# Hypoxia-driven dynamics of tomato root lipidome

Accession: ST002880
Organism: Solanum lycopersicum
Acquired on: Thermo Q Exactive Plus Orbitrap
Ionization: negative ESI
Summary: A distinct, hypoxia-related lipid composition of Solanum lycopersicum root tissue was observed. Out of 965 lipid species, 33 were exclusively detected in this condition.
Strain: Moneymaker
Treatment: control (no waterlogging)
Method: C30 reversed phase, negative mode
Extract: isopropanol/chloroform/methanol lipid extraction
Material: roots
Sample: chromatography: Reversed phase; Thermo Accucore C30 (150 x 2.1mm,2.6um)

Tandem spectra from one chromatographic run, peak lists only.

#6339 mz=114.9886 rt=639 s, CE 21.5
(99.924,100) / (68.994,12) / (97.930,12)

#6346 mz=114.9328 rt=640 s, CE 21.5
(114.933,100) / (99.924,82) / (97.930,11) / (68.994,11) / (70.884,5)

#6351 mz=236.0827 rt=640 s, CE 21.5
(178.040,100) / (176.024,74) / (174.009,29) / (103.919,25) / (91.930,18) / (236.085,15) / (107.925,10) / (108.039,9) /
(145.930,8)

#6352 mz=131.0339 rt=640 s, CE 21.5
(113.925,100) / (99.924,30) / (87.044,29) / (131.034,9) / (85.064,7) / (113.023,3) / (124.040,3)

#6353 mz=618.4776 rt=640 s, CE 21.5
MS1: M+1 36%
(618.478,100) / (134.894,3) / (85.082,2) / (197.764,2) / (100.000,2) / (215.242,2) / (65.082,2) / (52.979,2)

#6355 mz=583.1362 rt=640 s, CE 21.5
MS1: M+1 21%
(70.046,100) / (144.922,59) / (115.919,45) / (100.932,26) / (196.228,12) / (90.040,12) / (57.079,10) / (118.931,10)

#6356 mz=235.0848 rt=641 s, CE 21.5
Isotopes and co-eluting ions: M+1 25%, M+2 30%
(145.016,100) / (146.959,86) / (90.932,70) / (199.850,54) / (102.932,41) / (106.927,38) / (202.940,30) / (103.919,30) /
(233.225,28) / (140.975,23) / (170.215,21) / (154.166,21)

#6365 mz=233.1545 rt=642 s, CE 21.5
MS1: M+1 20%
(233.154,100) / (188.941,1) / (174.081,1) / (107.100,1)

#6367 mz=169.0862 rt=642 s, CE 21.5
(125.096,100) / (169.086,35) / (97.064,14) / (125.060,11) / (71.049,10) / (158.797,7)

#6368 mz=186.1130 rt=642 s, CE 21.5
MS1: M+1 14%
(186.113,100) / (125.096,51) / (158.892,22) / (142.897,13) / (99.924,6) / (115.919,4) / (183.094,4) / (141.904,4) /
(148.832,4) / (83.930,3) / (88.918,3) / (76.945,3)

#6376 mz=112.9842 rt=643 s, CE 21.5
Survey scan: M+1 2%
(68.994,100) / (112.984,10)

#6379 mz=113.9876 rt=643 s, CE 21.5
(68.994,100) / (69.998,89) / (97.930,45) / (113.988,21)

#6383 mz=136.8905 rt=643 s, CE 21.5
(136.891,100) / (93.033,16) / (124.103,2) / (81.052,2) / (53.962,1) / (53.008,1)

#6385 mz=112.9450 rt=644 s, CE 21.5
(68.994,100)

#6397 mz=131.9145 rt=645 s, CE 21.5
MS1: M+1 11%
(115.919,100) / (99.924,7) / (100.932,7)

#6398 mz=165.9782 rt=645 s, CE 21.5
(165.978,100) / (147.918,2)

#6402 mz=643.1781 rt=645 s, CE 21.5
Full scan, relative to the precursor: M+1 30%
(158.974,100) / (115.919,46) / (69.971,25) / (100.932,17) / (69.975,14) / (584.045,4) / (60.894,3)

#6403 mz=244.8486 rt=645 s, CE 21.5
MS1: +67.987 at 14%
(200.858,100) / (99.924,16) / (180.988,14) / (198.904,6) / (53.023,4)

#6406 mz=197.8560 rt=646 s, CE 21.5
(197.856,100) / (71.061,13) / (71.065,7) / (71.068,6) / (188.200,3)

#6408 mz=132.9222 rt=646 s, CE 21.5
(115.919,100) / (132.922,20) / (100.932,9) / (116.919,5)

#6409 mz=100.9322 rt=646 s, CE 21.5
(100.932,100) / (99.924,24) / (100.925,22) / (100.897,1) / (100.903,1)

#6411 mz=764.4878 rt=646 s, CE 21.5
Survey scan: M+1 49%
(764.487,100) / (279.233,88) / (277.217,64) / (84.946,6) / (502.258,4) / (413.209,4) / (504.273,3)

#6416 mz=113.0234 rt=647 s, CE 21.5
(68.994,100)

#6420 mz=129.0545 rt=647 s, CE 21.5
(99.924,100) / (70.936,77) / (85.028,42) / (129.054,37) / (84.937,22) / (101.023,18) / (84.983,16) / (62.049,16) /
(82.105,12)

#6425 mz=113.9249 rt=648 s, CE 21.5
(113.925,100) / (68.994,31) / (69.998,29) / (97.930,15) / (69.887,7)

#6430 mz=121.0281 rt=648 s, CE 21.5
(121.028,100) / (94.028,5) / (75.900,3) / (75.905,3)

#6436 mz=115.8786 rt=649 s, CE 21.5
(99.924,100) / (70.719,11)

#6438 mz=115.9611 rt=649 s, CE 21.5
(99.924,100) / (115.960,5)

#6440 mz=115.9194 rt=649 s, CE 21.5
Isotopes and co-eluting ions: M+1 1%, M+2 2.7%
(115.919,100) / (99.924,12) / (70.302,2)

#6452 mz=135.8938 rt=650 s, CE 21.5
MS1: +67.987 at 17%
(135.893,100) / (70.466,33) / (57.371,6) / (86.723,5) / (108.648,5) / (73.404,4) / (93.033,4) / (65.759,4) /
(54.412,4) / (102.769,4) / (98.184,4)
